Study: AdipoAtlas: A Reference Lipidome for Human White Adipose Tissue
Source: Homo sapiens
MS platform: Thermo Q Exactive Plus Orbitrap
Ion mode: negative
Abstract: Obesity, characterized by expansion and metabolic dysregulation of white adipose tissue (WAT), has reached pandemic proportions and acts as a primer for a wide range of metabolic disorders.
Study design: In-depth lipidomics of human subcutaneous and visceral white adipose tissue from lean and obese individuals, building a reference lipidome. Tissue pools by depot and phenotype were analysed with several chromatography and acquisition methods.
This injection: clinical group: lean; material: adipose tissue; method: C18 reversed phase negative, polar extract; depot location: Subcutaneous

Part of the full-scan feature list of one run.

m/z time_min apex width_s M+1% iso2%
742.742 27.61 5.1e4 9 - -
1022.689 27.61 4.9e4 6 - -
452.844 27.61 4.3e4 10 - -
1096.632 27.61 3.7e4 9 - -
796.768 27.61 3.5e4 5 - -
564.829 27.61 7.3e5 8 - -
308.907 27.61 3.4e5 9 - -
610.786 27.61 2.8e5 8 10 38
694.787 27.61 2.4e5 7 - -
202.798 27.61 2.3e5 13 - -
342.689 27.61 2.0e5 12 - -
892.732 27.61 1.3e5 6 17 -
824.745 27.61 1.3e5 6 25 -
130.966 27.61 1.1e5 7 - -
344.686 27.61 1.1e5 12 - -
518.832 27.61 9.7e4 9 - -
700.743 27.61 7.9e4 8 - -
492.830 27.61 5.5e4 6 - -
514.772 27.61 5.4e4 9 - -
644.729 27.61 5.3e4 8 - -
157.875 27.61 4.7e4 15 - -
802.714 27.61 4.6e4 7 - -
177.952 27.61 4.3e4 12 - -
1028.645 27.61 4.2e4 7 - -
650.789 27.61 3.9e4 5 - -
698.779 27.61 3.9e4 4 - -
598.823 27.61 3.7e4 5 - -
324.882 27.61 3.7e4 10 - -
442.824 27.61 3.7e4 8 - -
570.786 27.62 2.0e5 9 - -
438.864 27.62 1.4e5 9 - -
740.744 27.62 1.1e5 8 - -
568.822 27.62 7.5e4 7 - -
830.701 27.62 6.2e4 6 - -
697.795 27.62 6.2e4 5 - -
314.900 27.62 5.0e4 11 - -
243.856 27.62 4.8e4 6 - -
446.784 27.62 3.5e4 9 - -
618.740 27.62 3.4e4 9 - -
178.949 27.63 5.9e5 13 4 -
166.840 27.63 2.5e5 19 - -
322.886 27.63 9.8e4 11 - -
323.884 27.63 6.9e4 11 - -
413.844 27.63 6.0e4 8 - -
396.863 27.63 5.3e4 9 - -
594.812 27.63 5.1e4 10 - -
304.906 27.63 4.7e4 7 - -
616.742 27.63 4.6e4 9 - -
588.796 27.63 4.6e4 6 - -
635.795 27.63 4.5e4 7 - -
150.954 27.63 4.3e4 10 - -
166.839 27.64 5.1e5 19 - -
102.902 27.64 4.9e5 4 - -
542.799 27.64 3.1e5 8 10 50
153.878 27.64 2.4e5 14 - -
155.876 27.64 2.0e5 15 - -
672.756 27.64 1.3e5 7 - -
768.731 27.64 1.3e5 8 - -
199.866 27.64 1.3e5 14 - -
312.903 27.64 9.9e4 11 - -
482.826 27.64 9.1e4 10 - -
565.833 27.64 8.7e4 7 - -
674.754 27.64 7.4e4 7 - -
368.851 27.64 7.4e4 7 - -
648.791 27.64 6.0e4 8 - -
436.867 27.64 5.3e4 8 - -
416.834 27.64 4.3e4 7 - -
576.742 27.64 3.9e4 8 - -
746.700 27.64 3.8e4 5 - -
201.864 27.64 3.5e4 12 - -
362.832 27.64 3.4e4 10 - -
252.822 27.65 2.8e5 19 - -
656.783 27.65 5.6e4 10 - -
870.701 27.65 5.0e4 6 - -
318.851 27.65 4.0e4 12 - -
319.889 27.65 3.9e4 9 - -
695.790 27.65 3.4e4 6 - -
180.912 27.66 2.0e5 32 - -
480.828 27.66 1.7e5 12 - -
168.837 27.66 1.6e5 20 - -
462.834 27.66 7.1e4 6 - -
548.755 27.66 5.6e4 10 - -
658.780 27.66 4.0e4 5 - -
370.849 27.66 3.5e4 6 - -
241.858 27.66 3.5e4 11 - -
306.881 27.66 3.5e4 10 - -
412.841 27.67 5.6e5 11 - -
328.880 27.67 5.2e5 10 6 59
226.918 27.67 2.6e5 31 - -
414.839 27.67 2.6e5 10 - -
458.838 27.67 1.7e5 9 - -
240.891 27.67 1.4e5 20 - -
197.868 27.67 1.3e5 15 - -
460.835 27.67 9.3e4 9 - -
418.797 27.67 8.7e4 12 - -
528.821 27.67 5.6e4 10 - -
420.795 27.67 4.9e4 10 - -
352.847 27.67 4.7e4 11 - -
546.792 27.67 4.4e4 6 - -
566.765 27.67 3.8e4 8 - -
488.782 27.67 3.8e4 13 - -
723.770 27.67 3.7e4 11 - -
176.869 27.68 3.2e5 6 - -
210.829 27.68 3.1e5 21 - -
250.824 27.68 3.1e5 20 - -
332.876 27.68 1.9e5 11 - -
438.805 27.68 1.0e5 8 - -
396.868 27.68 1.0e5 9 - -
587.796 27.68 9.1e4 9 - -
221.024 27.68 7.7e4 21 - -
118.966 27.68 7.6e4 17 - -
222.899 27.68 6.8e4 11 - -
486.785 27.68 5.5e4 16 - -
400.863 27.68 4.2e4 11 - -
284.890 27.68 3.5e4 10 - -
208.832 27.68 9.8e5 20 - -
525.826 27.68 1.9e5 16 51 -
112.940 27.68 1.8e5 6 - -
249.978 27.68 1.3e5 17 - -
146.892 27.68 7.3e4 60 - -
785.741 27.68 3.9e4 7 - -
589.794 27.68 3.7e4 9 - -
450.844 27.68 3.6e4 9 - -
154.933 27.69 4.3e5 12 - -
200.919 27.69 2.1e5 11 - -
223.824 27.69 1.2e5 31 - -
212.827 27.69 8.4e4 20 - -
374.837 27.69 4.4e4 14 - -
697.722 27.69 4.3e4 7 - -
717.753 27.69 3.8e4 9 - -
695.723 27.69 3.8e4 8 - -
111.937 27.69 3.4e4 12 - -
156.929 27.70 2.3e5 13 17 75
593.813 27.70 1.2e5 23 - -
655.784 27.70 1.1e5 8 - -
440.803 27.70 7.2e4 7 - -
354.844 27.70 6.0e4 7 - -
657.781 27.70 5.0e4 9 - -
356.842 27.70 4.2e4 8 - -
530.821 27.70 3.8e4 10 - -
765.709 27.70 3.7e4 6 - -
198.922 27.71 3.1e5 13 - -
457.838 27.71 1.2e5 11 - -
202.918 27.71 1.2e5 12 - -
254.819 27.71 1.1e5 21 - -
126.867 27.71 8.0e4 15 - -
527.824 27.71 7.8e4 16 - -
352.869 27.71 7.4e4 30 - -
567.764 27.71 5.3e4 10 - -
595.811 27.71 4.6e4 25 - -
565.766 27.71 4.5e4 11 - -
459.836 27.71 4.1e4 11 - -
376.834 27.71 3.4e4 12 - -
260.852 27.72 2.0e5 15 - -
220.859 27.72 2.0e5 17 - -
284.881 27.72 1.8e5 18 - -
114.938 27.72 1.4e5 12 - -
436.807 27.72 1.0e5 8 - -
549.792 27.72 8.1e4 9 - -
330.838 27.72 5.7e4 16 - -
326.849 27.72 4.5e4 7 - -
266.910 27.72 4.1e4 15 - -
216.863 27.73 9.2e5 17 3 92
132.879 27.73 3.1e5 16 - -
238.893 27.73 3.1e5 20 - -
350.870 27.73 1.7e5 30 - -
329.879 27.73 1.7e5 17 - -
262.851 27.73 1.7e5 17 - -
189.863 27.73 8.8e4 17 - -
551.790 27.73 8.5e4 8 - -
633.753 27.73 6.9e4 10 44 93
553.787 27.73 4.9e4 8 - -
324.852 27.73 4.4e4 10 - -
463.795 27.73 4.2e4 16 - -
132.966 27.73 4.2e4 33 - -
201.920 27.73 3.9e4 7 - -
152.925 27.74 1.1e6 29 - -
178.977 27.74 1.0e6 18 - -
327.881 27.74 3.6e5 17 - -
435.808 27.74 9.4e4 12 - -
398.864 27.74 5.7e4 12 - -
169.915 27.74 5.0e4 28 - -
107.934 27.74 3.5e4 21 - -
282.883 27.74 3.9e5 19 - -
505.793 27.74 1.0e5 19 - -
454.809 27.74 6.4e4 12 - -
100.905 27.75 8.1e5 3 - -
154.923 27.75 5.4e5 28 - -
397.866 27.75 1.3e5 23 - -
503.795 27.75 1.2e5 17 - -
437.806 27.75 8.9e4 12 - -
191.861 27.75 7.8e4 14 - -
290.838 27.75 5.6e4 21 - -
212.882 27.75 4.0e4 22 - -
178.921 27.76 9.9e4 31 - -
328.840 27.76 5.6e4 23 - -
153.929 27.76 3.6e4 13 - -
153.933 27.77 2.0e5 29 - -
225.822 27.77 1.2e5 24 - -
199.921 27.77 8.6e4 24 - -
